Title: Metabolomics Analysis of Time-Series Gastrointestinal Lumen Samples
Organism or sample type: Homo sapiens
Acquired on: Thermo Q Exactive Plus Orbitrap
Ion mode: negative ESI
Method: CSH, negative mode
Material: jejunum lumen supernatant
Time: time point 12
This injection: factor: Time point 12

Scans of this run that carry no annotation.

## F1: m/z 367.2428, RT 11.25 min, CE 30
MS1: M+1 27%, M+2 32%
(264.880,7), (217.002,83), (202.986,100), (201.242,14), (174.991,28),
(119.957,6), (70.915,7)

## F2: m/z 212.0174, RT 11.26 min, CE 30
(156.011,22), (148.112,100), (146.096,46), (141.000,34), (136.042,24),
(134.027,5), (92.049,34)

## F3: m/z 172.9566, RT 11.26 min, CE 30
(172.956,20), (154.946,100), (154.915,1), (76.969,2)

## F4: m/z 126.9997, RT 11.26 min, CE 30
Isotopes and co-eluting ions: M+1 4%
(89.358,91), (75.073,100)

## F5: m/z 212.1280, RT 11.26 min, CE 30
(156.011,25), (148.112,100), (146.096,48), (141.000,32), (136.042,23),
(134.027,5), (92.049,31)

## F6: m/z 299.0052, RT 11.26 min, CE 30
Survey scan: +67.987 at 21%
(217.040,4), (217.002,100), (185.044,4), (184.042,6), (174.991,25)

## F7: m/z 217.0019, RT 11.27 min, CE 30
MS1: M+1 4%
(217.002,73), (198.039,2), (174.991,100), (156.942,4), (132.980,5)

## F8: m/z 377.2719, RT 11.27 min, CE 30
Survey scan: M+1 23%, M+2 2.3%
(349.191,29), (199.026,100), (149.536,20), (121.632,21), (72.025,22)

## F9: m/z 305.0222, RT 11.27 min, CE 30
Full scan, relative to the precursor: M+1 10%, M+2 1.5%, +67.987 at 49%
(141.051,5), (141.015,100), (99.005,2)

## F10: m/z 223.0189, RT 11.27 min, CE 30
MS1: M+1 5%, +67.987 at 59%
(141.050,4), (141.015,100), (99.005,5)

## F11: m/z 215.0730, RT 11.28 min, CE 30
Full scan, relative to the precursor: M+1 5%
(215.073,100), (196.993,6), (172.957,7), (154.946,38), (149.115,12),
(147.100,5), (143.999,1), (139.041,1), (138.038,1), (93.052,3),
(92.049,1)

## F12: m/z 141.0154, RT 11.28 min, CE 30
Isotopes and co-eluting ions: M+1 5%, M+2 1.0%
(138.106,85), (133.875,77), (121.084,93), (116.929,77), (114.837,91),
(112.860,75), (104.847,98), (104.102,82), (104.062,87), (101.030,100),
(96.913,98), (86.975,97)

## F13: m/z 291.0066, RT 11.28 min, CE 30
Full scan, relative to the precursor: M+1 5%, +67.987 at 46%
(232.923,3), (197.244,6), (141.052,3), (141.015,42), (127.036,2),
(127.000,100), (99.005,1), (84.989,2)

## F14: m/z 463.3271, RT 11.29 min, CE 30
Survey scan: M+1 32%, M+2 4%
(403.307,29), (310.938,4), (304.226,5), (267.996,5), (217.038,11),
(217.002,100), (198.095,24)

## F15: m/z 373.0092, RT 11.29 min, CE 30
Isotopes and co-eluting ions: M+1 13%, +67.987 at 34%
(331.265,10), (282.987,1), (209.004,2), (205.806,1), (141.051,5),
(141.015,70), (127.036,2), (127.000,100)

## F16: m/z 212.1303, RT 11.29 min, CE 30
(156.011,21), (148.112,100), (146.096,46), (141.000,34), (136.042,23),
(134.026,5), (92.049,33)

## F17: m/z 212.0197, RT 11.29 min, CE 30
(156.011,21), (148.112,100), (146.096,49), (141.000,35), (136.042,26),
(92.049,28)

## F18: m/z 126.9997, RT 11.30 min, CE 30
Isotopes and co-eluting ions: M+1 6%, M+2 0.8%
(126.903,100)

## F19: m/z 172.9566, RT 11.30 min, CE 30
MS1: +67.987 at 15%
(172.957,22), (154.976,1), (154.946,100), (76.968,2)

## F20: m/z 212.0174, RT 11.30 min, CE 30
(198.150,6), (156.011,23), (148.112,100), (146.096,53), (141.000,34),
(136.042,28), (134.027,7), (92.049,32)

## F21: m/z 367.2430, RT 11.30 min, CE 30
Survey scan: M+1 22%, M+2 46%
(217.002,73), (203.064,11), (202.986,100), (174.991,27), (156.912,7),
(73.052,7)

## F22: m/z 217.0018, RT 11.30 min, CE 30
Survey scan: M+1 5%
(217.002,74), (200.009,1), (174.991,100), (156.943,3), (132.980,4)

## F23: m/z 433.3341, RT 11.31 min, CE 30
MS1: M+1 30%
(350.896,16), (350.847,15), (304.201,17), (197.049,100), (120.051,14)

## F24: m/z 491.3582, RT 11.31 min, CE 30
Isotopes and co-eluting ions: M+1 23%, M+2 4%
(409.243,85), (391.233,100), (314.880,20), (192.069,22), (176.987,22),
(107.063,19), (79.095,20), (70.897,21)

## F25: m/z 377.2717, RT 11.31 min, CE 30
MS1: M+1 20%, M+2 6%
(351.892,37), (294.295,34), (199.025,100), (99.053,29)

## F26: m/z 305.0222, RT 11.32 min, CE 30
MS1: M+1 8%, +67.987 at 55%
(141.050,4), (141.015,100), (99.005,2)

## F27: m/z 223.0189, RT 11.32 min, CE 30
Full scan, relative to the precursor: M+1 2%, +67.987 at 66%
(141.051,4), (141.015,100), (99.005,5)

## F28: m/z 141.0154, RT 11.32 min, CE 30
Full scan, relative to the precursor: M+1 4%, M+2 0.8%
(124.625,100)

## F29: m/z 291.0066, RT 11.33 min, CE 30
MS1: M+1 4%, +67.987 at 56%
(232.924,2), (197.245,6), (141.052,4), (141.015,43), (127.035,2),
(127.000,100), (99.005,1), (84.989,1)

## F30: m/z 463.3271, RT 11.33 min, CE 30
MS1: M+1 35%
(403.306,34), (304.223,10), (281.195,6), (254.116,6), (217.038,11),
(217.002,100), (198.101,26), (174.991,13), (159.053,6), (155.931,7),
(99.106,5)
